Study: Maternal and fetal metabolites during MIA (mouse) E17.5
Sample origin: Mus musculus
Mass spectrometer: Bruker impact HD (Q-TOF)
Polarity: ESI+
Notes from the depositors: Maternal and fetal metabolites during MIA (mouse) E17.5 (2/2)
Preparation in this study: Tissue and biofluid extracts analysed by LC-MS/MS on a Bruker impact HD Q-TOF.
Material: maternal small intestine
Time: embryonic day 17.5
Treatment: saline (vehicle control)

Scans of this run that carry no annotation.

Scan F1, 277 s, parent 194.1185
135.0491 <11>, 138.0249 <13>, 153.9309 <9>, 154.9685 <11>, 157.0149 <13>, 162.0486 <12>, 164.9858 <13>, 170.9596 <15>, 182.1078 <10>, 194.1179 <100>

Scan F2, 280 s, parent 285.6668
190.0970 <23>, 206.1154 <31>, 215.1204 <45>, 224.1232 <64>, 233.1316 <28>, 242.1298 <30>, 251.1346 <30>, 260.1513 <26>, 269.1154 <22>, 272.1567 <100>

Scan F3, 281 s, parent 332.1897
132.0092 <5>, 141.0748 <7>, 149.0598 <10>, 154.1247 <8>, 212.1064 <8>, 230.1232 <5>, 258.1133 <5>, 286.1798 <9>, 315.1722 <4>, 332.1896 <100>

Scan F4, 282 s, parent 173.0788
109.9612 <11>, 114.9715 <11>, 132.9982 <11>, 133.9667 <10>, 143.9911 <11>, 148.9751 <11>, 149.9423 <9>, 150.0148 <100>, 169.0509 <16>, 173.0784 <98>

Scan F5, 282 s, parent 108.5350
86.0261 <72>, 87.0527 <78>, 95.0128 <64>, 96.0090 <89>, 105.0299 <100>

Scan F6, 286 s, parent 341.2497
133.1031 <15>, 149.1343 <20>, 157.1038 <13>, 171.1131 <12>, 187.1517 <20>, 213.1648 <14>, 245.1552 <11>, 259.1646 <13>, 281.2334 <18>, 341.2534 <100>

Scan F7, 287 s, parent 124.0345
80.0455 <59>, 83.0602 <100>, 86.0043 <88>, 88.0188 <85>, 91.0214 <62>, 99.9463 <53>

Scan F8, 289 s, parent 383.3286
183.0111 <12>, 183.1139 <11>, 329.9861 <15>, 348.2920 <54>, 365.3135 <100>, 366.3199 <36>, 371.0661 <12>, 381.0295 <12>, 381.7658 <12>, 383.3253 <40>

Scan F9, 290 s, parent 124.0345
93.9936 <100>, 96.0493 <58>, 114.9656 <82>

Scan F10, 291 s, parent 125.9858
84.9585 <100>, 97.9833 <13>, 101.0304 <9>, 101.0589 <13>, 102.9683 <9>, 111.9941 <13>, 115.0296 <15>, 120.9533 <10>, 124.0353 <21>, 125.9833 <12>

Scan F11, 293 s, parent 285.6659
185.0938 <23>, 215.1169 <47>, 224.1275 <92>, 225.1197 <23>, 233.1239 <40>, 260.1402 <24>, 263.1534 <78>, 272.1538 <75>, 273.1563 <26>, 274.1541 <100>

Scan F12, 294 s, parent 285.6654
130.9995 <18>, 215.1253 <18>, 224.1282 <98>, 233.1274 <32>, 242.1366 <33>, 260.1466 <31>, 263.1486 <51>, 265.1519 <18>, 272.1585 <100>, 274.1576 <36>

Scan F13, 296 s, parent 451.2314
173.0778 <7>, 224.9737 <5>, 319.3899 <5>, 339.0041 <5>, 388.9987 <5>, 397.1054 <5>, 407.2440 <5>, 410.7770 <7>, 446.2680 <6>, 451.2266 <100>

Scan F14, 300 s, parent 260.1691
154.9470 <10>, 156.1734 <27>, 167.0231 <14>, 168.9223 <8>, 168.9824 <10>, 214.1405 <9>, 214.1666 <12>, 217.2582 <10>, 232.1099 <9>, 260.1688 <100>

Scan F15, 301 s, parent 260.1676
156.1700 <17>, 184.9816 <11>, 202.9742 <12>, 219.0160 <11>, 220.9813 <11>, 223.0582 <17>, 226.1591 <12>, 239.0417 <11>, 243.1478 <11>, 260.1655 <100>

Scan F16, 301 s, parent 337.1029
85.0253 <9>, 150.0650 <11>, 204.0554 <10>, 204.8929 <9>, 270.0145 <10>, 292.8868 <12>, 297.2219 <13>, 306.1440 <13>, 335.2274 <19>, 337.1029 <100>

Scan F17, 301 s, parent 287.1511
89.0583 <8>, 113.0588 <100>, 115.0608 <11>, 212.0054 <8>, 214.0379 <9>, 215.1166 <10>, 227.1530 <11>, 258.9832 <8>, 264.9650 <10>, 266.1471 <8>

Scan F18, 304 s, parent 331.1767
112.0484 <8>, 113.0588 <100>, 128.0024 <6>, 149.0593 <11>, 210.1378 <5>, 212.9181 <6>, 215.0737 <5>, 257.0207 <10>, 266.9548 <7>, 324.9774 <6>

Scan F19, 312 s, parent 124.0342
84.9593 <70>, 96.0471 <74>, 100.0328 <74>, 100.9413 <100>, 102.9700 <56>, 116.9703 <67>

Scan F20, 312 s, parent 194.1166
132.0724 <10>, 134.0767 <7>, 135.0481 <16>, 137.0446 <11>, 138.1195 <7>, 139.0359 <4>, 165.0032 <7>, 177.0173 <9>, 194.1184 <100>

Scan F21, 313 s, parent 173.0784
84.9608 <5>, 122.0020 <8>, 131.9758 <8>, 143.9767 <7>, 149.9417 <7>, 150.0159 <37>, 151.0799 <9>, 158.0292 <8>, 167.9552 <17>, 173.0799 <100>

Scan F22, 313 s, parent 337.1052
140.1459 <13>, 192.9098 <8>, 274.0466 <10>, 281.1146 <10>, 292.9519 <10>, 300.9553 <10>, 303.1354 <11>, 335.1773 <10>, 335.2233 <15>, 337.1085 <100>

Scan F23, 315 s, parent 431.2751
133.1019 <4>, 294.0726 <2>, 332.0046 <2>, 355.2747 <2>, 361.7597 <2>, 374.2702 <3>, 390.1214 <2>, 429.2294 <3>, 429.2697 <3>, 431.2782 <100>

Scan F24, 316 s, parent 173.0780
130.9673 <7>, 132.0036 <11>, 146.9840 <12>, 149.9442 <47>, 150.0107 <35>, 152.0149 <9>, 167.9500 <6>, 173.0790 <100>

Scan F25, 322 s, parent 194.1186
89.0582 <8>, 135.0452 <18>, 152.9319 <7>, 153.9484 <10>, 164.9839 <8>, 169.9893 <14>, 180.0977 <9>, 190.9635 <8>, 191.0088 <9>, 194.1179 <100>

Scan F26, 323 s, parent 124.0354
80.0515 <47>, 84.9625 <100>, 90.9473 <35>

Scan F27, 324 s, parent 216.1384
123.0814 <4>, 132.0950 <5>, 137.1019 <4>, 172.0736 <5>, 174.9842 <5>, 187.0978 <6>, 188.1139 <4>, 195.0167 <3>, 211.0173 <5>, 216.1398 <100>

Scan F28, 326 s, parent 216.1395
143.0710 <7>, 179.9985 <7>, 182.9439 <7>, 192.9995 <16>, 194.9537 <11>, 197.1348 <9>, 209.0545 <7>, 211.0098 <7>, 212.0243 <7>, 216.1398 <100>

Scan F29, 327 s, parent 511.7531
85.0286 <8>, 133.1030 <8>, 184.0725 <6>, 189.0054 <8>, 293.0162 <8>, 481.0852 <25>, 491.2398 <9>, 500.2461 <100>, 500.7529 <23>, 501.2510 <7>

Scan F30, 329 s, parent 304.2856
85.1043 <9>, 107.0683 <13>, 175.1563 <13>, 183.1797 <8>, 189.0508 <8>, 200.9582 <9>, 204.8438 <9>, 282.0123 <14>, 283.9486 <13>, 304.2847 <100>

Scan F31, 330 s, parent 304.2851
122.0744 <16>, 148.9614 <6>, 153.9488 <5>, 199.1680 <6>, 253.1490 <6>, 258.1830 <7>, 265.9605 <6>, 276.9944 <6>, 294.0238 <7>, 304.2825 <100>

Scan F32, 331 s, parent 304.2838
122.0807 <13>, 167.0252 <7>, 193.9943 <10>, 194.9479 <8>, 215.0479 <7>, 226.9716 <10>, 262.0171 <7>, 275.0046 <7>, 276.1994 <7>, 304.2871 <100>

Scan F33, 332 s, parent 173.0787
104.0090 <11>, 119.0057 <14>, 125.9861 <15>, 126.9975 <11>, 130.9727 <22>, 131.9358 <14>, 132.0055 <35>, 144.0076 <12>, 150.0144 <58>, 173.0789 <100>

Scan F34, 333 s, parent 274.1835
83.0849 <5>, 167.0428 <8>, 170.1912 <24>, 171.1835 <7>, 194.9351 <7>, 200.8948 <5>, 221.0136 <8>, 228.1640 <9>, 237.2229 <5>, 274.1846 <100>

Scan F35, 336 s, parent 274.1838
90.0326 <10>, 170.1909 <19>, 175.9834 <10>, 211.1455 <9>, 224.9399 <12>, 227.1348 <14>, 253.0659 <10>, 257.1541 <25>, 264.1193 <9>, 274.1833 <100>

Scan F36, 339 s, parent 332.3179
133.1004 <9>, 149.0578 <27>, 173.0968 <8>, 180.9667 <8>, 210.0487 <7>, 226.9396 <8>, 257.1892 <9>, 261.0098 <9>, 285.0395 <9>, 332.3171 <100>

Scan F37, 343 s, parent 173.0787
90.9012 <13>, 123.0758 <8>, 132.0037 <7>, 136.9271 <7>, 149.9397 <15>, 149.9832 <6>, 150.0176 <69>, 160.0433 <11>, 163.9982 <8>, 173.0782 <100>

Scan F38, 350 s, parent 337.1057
192.9936 <15>, 223.2099 <12>, 241.9825 <12>, 256.1433 <14>, 294.9014 <12>, 296.0547 <12>, 301.9510 <12>, 307.0748 <13>, 335.2156 <17>, 337.1032 <100>

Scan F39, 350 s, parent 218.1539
120.0444 <34>, 128.9883 <7>, 148.1140 <8>, 154.9970 <10>, 159.1056 <7>, 167.0054 <8>, 177.0105 <7>, 187.1090 <7>, 200.1472 <12>, 218.1569 <100>

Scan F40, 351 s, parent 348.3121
162.1039 <6>, 228.9978 <5>, 256.2638 <19>, 261.1382 <6>, 297.0138 <8>, 300.2822 <7>, 305.9181 <5>, 323.0303 <7>, 330.7969 <7>, 348.3118 <100>

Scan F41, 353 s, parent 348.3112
115.8442 <6>, 161.0998 <7>, 166.1186 <10>, 224.0370 <7>, 256.2673 <19>, 257.2707 <7>, 288.9677 <7>, 296.9847 <6>, 330.3029 <10>, 348.3132 <100>

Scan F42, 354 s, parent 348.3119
80.9459 <6>, 93.0722 <6>, 97.0626 <7>, 179.0856 <6>, 216.9613 <8>, 237.0497 <8>, 256.2676 <38>, 300.2824 <7>, 318.1310 <10>, 348.3133 <100>

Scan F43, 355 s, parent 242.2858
98.9862 <15>, 139.1111 <12>, 140.1454 <16>, 161.0936 <13>, 176.0812 <19>, 182.9874 <12>, 199.0207 <12>, 216.1443 <14>, 220.1078 <11>, 242.2858 <100>

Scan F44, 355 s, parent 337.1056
139.1165 <12>, 219.9157 <9>, 223.0574 <10>, 238.1937 <11>, 252.0001 <14>, 277.0997 <13>, 303.0330 <12>, 318.0049 <11>, 335.1302 <13>, 337.1051 <100>

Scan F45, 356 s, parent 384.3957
145.0559 <7>, 175.0195 <17>, 206.9257 <7>, 210.9401 <6>, 292.9872 <6>, 296.2970 <17>, 331.1367 <7>, 333.1447 <7>, 367.3739 <16>, 384.3962 <100>

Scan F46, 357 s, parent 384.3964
175.0175 <23>, 209.0541 <9>, 231.0811 <9>, 265.0742 <9>, 313.2269 <12>, 331.1047 <9>, 331.1509 <9>, 367.3701 <34>, 380.0919 <8>, 384.3967 <100>

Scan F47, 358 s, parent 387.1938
83.0481 <19>, 175.0166 <62>, 259.0851 <17>, 275.0123 <14>, 331.1284 <100>, 332.1402 <22>, 385.2832 <21>, 385.3565 <19>, 385.3992 <38>, 387.1915 <93>

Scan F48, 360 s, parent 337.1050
131.0025 <12>, 143.1762 <19>, 201.0468 <16>, 211.1249 <14>, 307.9800 <13>, 310.9411 <12>, 313.2118 <12>, 324.2678 <15>, 335.2153 <14>, 337.1040 <100>

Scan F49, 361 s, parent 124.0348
80.0494 <68>, 82.0264 <85>, 88.0194 <100>, 95.0598 <62>, 108.9591 <56>, 120.9805 <59>

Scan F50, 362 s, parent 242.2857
81.0675 <8>, 113.9656 <12>, 136.0795 <10>, 137.0879 <10>, 151.0888 <13>, 197.0046 <11>, 210.0813 <7>, 225.0647 <7>, 225.1245 <10>, 242.2863 <100>

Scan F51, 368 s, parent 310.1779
99.0443 <5>, 141.0116 <7>, 141.9177 <7>, 211.0831 <6>, 243.0519 <8>, 258.9464 <5>, 287.9602 <8>, 290.1194 <10>, 291.1242 <6>, 310.1761 <100>

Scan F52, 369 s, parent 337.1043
143.0882 <13>, 152.0099 <15>, 179.1293 <16>, 236.0904 <11>, 268.0142 <11>, 274.9711 <12>, 309.9582 <14>, 316.8770 <13>, 335.2193 <28>, 337.1031 <100>

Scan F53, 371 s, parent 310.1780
85.1040 <11>, 153.0981 <14>, 155.1408 <11>, 157.1007 <14>, 183.0460 <13>, 206.9273 <10>, 240.0966 <10>, 257.1980 <14>, 267.2708 <13>, 310.1786 <100>

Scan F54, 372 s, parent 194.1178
109.9605 <11>, 128.9959 <18>, 135.0424 <21>, 149.0108 <12>, 149.0570 <11>, 152.9341 <7>, 170.9433 <9>, 172.0351 <13>, 177.1185 <14>, 194.1159 <100>

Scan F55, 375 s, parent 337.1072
193.0107 <15>, 194.1678 <11>, 201.1197 <11>, 273.0099 <16>, 298.8715 <14>, 304.0826 <15>, 319.2728 <11>, 332.8684 <14>, 335.2216 <27>, 337.1084 <100>

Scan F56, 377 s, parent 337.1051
151.0935 <10>, 183.9685 <9>, 196.1581 <18>, 236.9646 <10>, 293.0089 <10>, 299.0198 <9>, 300.0761 <13>, 314.0766 <12>, 335.2227 <23>, 337.1030 <100>

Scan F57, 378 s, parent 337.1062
161.0289 <17>, 165.0141 <16>, 191.9405 <12>, 276.9261 <12>, 287.6960 <20>, 289.9070 <14>, 295.1194 <13>, 317.0458 <12>, 335.2183 <44>, 337.1046 <100>

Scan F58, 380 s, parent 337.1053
89.0568 <12>, 179.9557 <9>, 198.0302 <10>, 257.0770 <13>, 291.1105 <10>, 310.2529 <10>, 315.0959 <10>, 316.0084 <9>, 335.2181 <57>, 337.1033 <100>

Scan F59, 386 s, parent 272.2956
136.0602 <7>, 139.0309 <7>, 163.0696 <8>, 214.1718 <7>, 233.9710 <10>, 247.9619 <8>, 260.9984 <8>, 267.1285 <10>, 270.3158 <8>, 272.2938 <100>

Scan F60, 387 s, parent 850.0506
175.9913 <4>, 184.1230 <5>, 361.8944 <5>, 437.1931 <98>, 438.1941 <13>, 675.9702 <7>, 778.1802 <5>, 807.9965 <100>, 809.0016 <15>, 850.0475 <32>
